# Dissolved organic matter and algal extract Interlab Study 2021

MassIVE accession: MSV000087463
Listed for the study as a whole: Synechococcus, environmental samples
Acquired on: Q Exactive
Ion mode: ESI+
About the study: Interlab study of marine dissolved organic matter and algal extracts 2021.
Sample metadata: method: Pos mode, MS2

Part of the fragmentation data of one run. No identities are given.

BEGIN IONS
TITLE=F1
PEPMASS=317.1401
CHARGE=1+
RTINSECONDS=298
81.071 60
83.050 52
86.098 67
93.071 57
95.087 56
97.066 45
105.071 48
107.087 72
111.045 45
119.086 48
133.102 52
135.081 48
145.102 52
157.102 69
169.102 49
171.118 66
173.097 49
183.118 73
185.097 48
197.097 49
197.134 47
199.112 52
201.092 52
211.112 61
215.105 51
225.128 57
227.107 47
229.123 70
243.138 59
257.122 59
271.098 55
271.135 100
272.133 50
285.123 64
299.134 96
300.126 57
END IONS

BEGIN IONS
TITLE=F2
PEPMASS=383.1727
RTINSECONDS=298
81.071 73
83.050 71
95.050 77
97.066 68
107.086 54
109.066 92
120.082 55
135.081 68
141.092 61
145.102 58
147.081 71
159.118 55
163.076 62
173.097 64
185.097 53
187.113 58
189.091 66
203.107 70
205.087 53
215.108 56
217.087 56
227.108 59
231.102 92
245.118 58
259.098 61
273.114 63
287.094 55
301.145 61
319.120 76
337.132 66
347.110 68
347.150 54
349.131 66
365.121 100
365.166 63
366.163 81
END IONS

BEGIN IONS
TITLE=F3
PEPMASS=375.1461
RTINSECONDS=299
70.066 32
81.071 39
83.050 37
86.097 39
88.077 52
91.055 35
93.071 46
95.050 50
107.087 49
109.066 51
119.086 45
121.066 34
123.081 34
135.081 41
145.102 32
147.081 35
165.092 31
173.097 32
174.113 62
189.092 31
206.119 100
211.112 38
223.113 36
227.107 36
241.124 34
269.118 42
283.134 43
287.130 33
302.197 41
311.128 58
315.127 36
329.141 66
330.137 37
357.138 69
358.132 43
358.205 49
END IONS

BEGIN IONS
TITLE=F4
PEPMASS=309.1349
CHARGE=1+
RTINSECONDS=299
59.050 44
83.050 36
105.071 42
107.087 43
109.066 45
119.087 47
123.081 36
124.077 39
131.086 38
133.102 35
145.102 40
147.081 38
157.102 36
159.118 36
161.097 49
163.076 35
173.096 36
175.076 40
175.112 48
177.092 35
189.091 54
189.128 35
192.139 100
203.107 65
217.123 53
231.100 44
232.098 57
245.118 58
250.108 47
263.130 50
264.125 50
277.119 47
278.103 36
291.129 59
292.120 87
292.155 37
END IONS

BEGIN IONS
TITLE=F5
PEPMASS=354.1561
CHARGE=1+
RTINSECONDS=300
83.050 38
93.071 35
95.050 33
95.087 33
107.086 37
109.066 40
114.092 42
119.086 32
123.081 40
135.081 32
145.102 34
157.101 34
161.097 36
189.092 44
191.107 36
201.092 33
203.108 42
205.087 33
215.107 39
217.122 36
219.102 36
229.124 42
231.102 57
245.119 44
261.114 33
273.111 34
276.126 41
291.125 58
294.136 36
308.151 46
318.138 36
319.119 48
322.128 43
336.147 80
337.128 42
354.152 100
END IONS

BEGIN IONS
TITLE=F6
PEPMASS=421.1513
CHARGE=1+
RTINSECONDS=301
69.035 33
81.035 33
81.071 39
83.050 42
86.098 46
95.050 36
95.086 30
99.045 37
107.086 39
109.066 68
119.086 34
120.082 55
123.081 38
131.086 40
135.081 38
147.081 33
185.097 32
201.092 31
211.112 40
225.092 32
227.107 35
241.123 39
255.103 30
255.139 38
269.120 40
283.134 30
315.124 32
329.141 34
339.123 34
339.160 30
343.122 45
357.137 63
375.147 54
385.130 42
403.141 75
421.154 100
END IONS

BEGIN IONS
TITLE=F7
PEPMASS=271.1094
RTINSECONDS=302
58.066 6
67.055 3
69.035 4
81.071 4
83.050 3
85.077 4
91.055 3
93.071 4
95.050 4
95.086 4
97.066 3
105.071 4
107.087 4
109.066 4
109.102 6
119.086 4
121.102 3
123.081 4
124.076 5
133.102 5
137.097 4
147.081 3
151.076 4
151.113 3
165.092 8
179.107 4
183.118 3
193.087 4
207.103 6
211.114 4
225.131 3
238.109 4
243.138 3
252.125 5
253.107 4
271.109 100
END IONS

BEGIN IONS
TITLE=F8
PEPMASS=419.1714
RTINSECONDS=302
69.035 51
79.056 40
81.071 42
83.050 49
93.071 41
95.050 58
99.045 42
105.071 45
107.087 56
109.066 52
119.087 54
121.066 46
135.082 40
137.061 45
151.077 46
159.082 51
161.098 41
185.098 45
197.099 41
211.115 41
225.092 40
267.140 41
269.120 43
299.131 56
313.146 43
327.127 58
341.144 43
355.158 55
356.153 41
373.133 57
373.170 57
374.167 49
383.151 49
401.126 52
401.173 100
402.159 55
END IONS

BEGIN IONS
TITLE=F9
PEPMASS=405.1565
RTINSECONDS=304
79.056 40
81.071 41
83.050 62
97.066 44
99.046 40
109.066 66
111.045 42
119.087 51
121.066 43
123.045 41
125.061 41
133.103 44
135.082 60
147.082 40
149.061 42
157.103 49
163.077 45
171.081 42
187.077 42
191.109 41
211.114 49
215.109 43
229.088 41
239.109 43
253.125 51
281.119 49
285.115 52
299.132 53
313.147 55
341.139 70
345.137 44
359.155 65
386.235 100
387.151 95
387.192 57
387.240 49
END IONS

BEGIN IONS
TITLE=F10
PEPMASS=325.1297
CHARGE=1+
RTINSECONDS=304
81.071 43
83.050 40
95.050 40
97.066 40
105.071 47
107.086 42
109.066 50
119.086 56
121.065 41
121.102 44
123.081 44
145.102 54
159.081 48
163.076 45
173.097 52
175.112 49
177.092 64
187.112 44
189.092 41
191.108 62
201.092 49
203.107 41
205.085 44
215.107 56
219.102 78
233.118 47
247.095 45
261.113 72
265.110 45
276.125 72
279.121 56
280.120 42
307.121 81
308.116 41
308.151 61
325.133 100
END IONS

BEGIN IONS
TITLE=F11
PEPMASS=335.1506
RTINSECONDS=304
83.050 38
107.086 40
109.066 45
135.081 45
143.086 41
145.102 42
157.102 56
159.081 43
159.118 40
161.097 38
164.071 43
171.118 46
173.097 57
187.113 51
189.092 37
201.092 47
215.107 75
229.085 43
229.123 64
243.100 49
243.139 52
245.119 37
271.099 42
271.134 67
272.131 38
275.132 36
289.110 47
289.146 62
290.142 44
299.130 48
303.135 85
304.117 58
317.105 51
317.143 100
318.099 36
318.136 85
END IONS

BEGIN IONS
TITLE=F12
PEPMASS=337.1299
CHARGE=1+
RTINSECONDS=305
83.050 54
93.071 47
105.071 47
107.087 50
109.066 53
119.086 51
131.086 46
135.081 49
145.102 55
159.081 54
159.117 52
161.097 57
163.076 47
164.071 99
173.097 63
175.076 56
185.097 51
187.112 51
189.092 56
203.108 72
213.092 58
217.122 55
227.108 55
231.102 94
245.115 71
273.113 94
273.150 58
291.126 97
292.121 52
301.146 49
305.114 59
305.151 62
319.122 100
319.160 74
320.115 75
320.151 63
END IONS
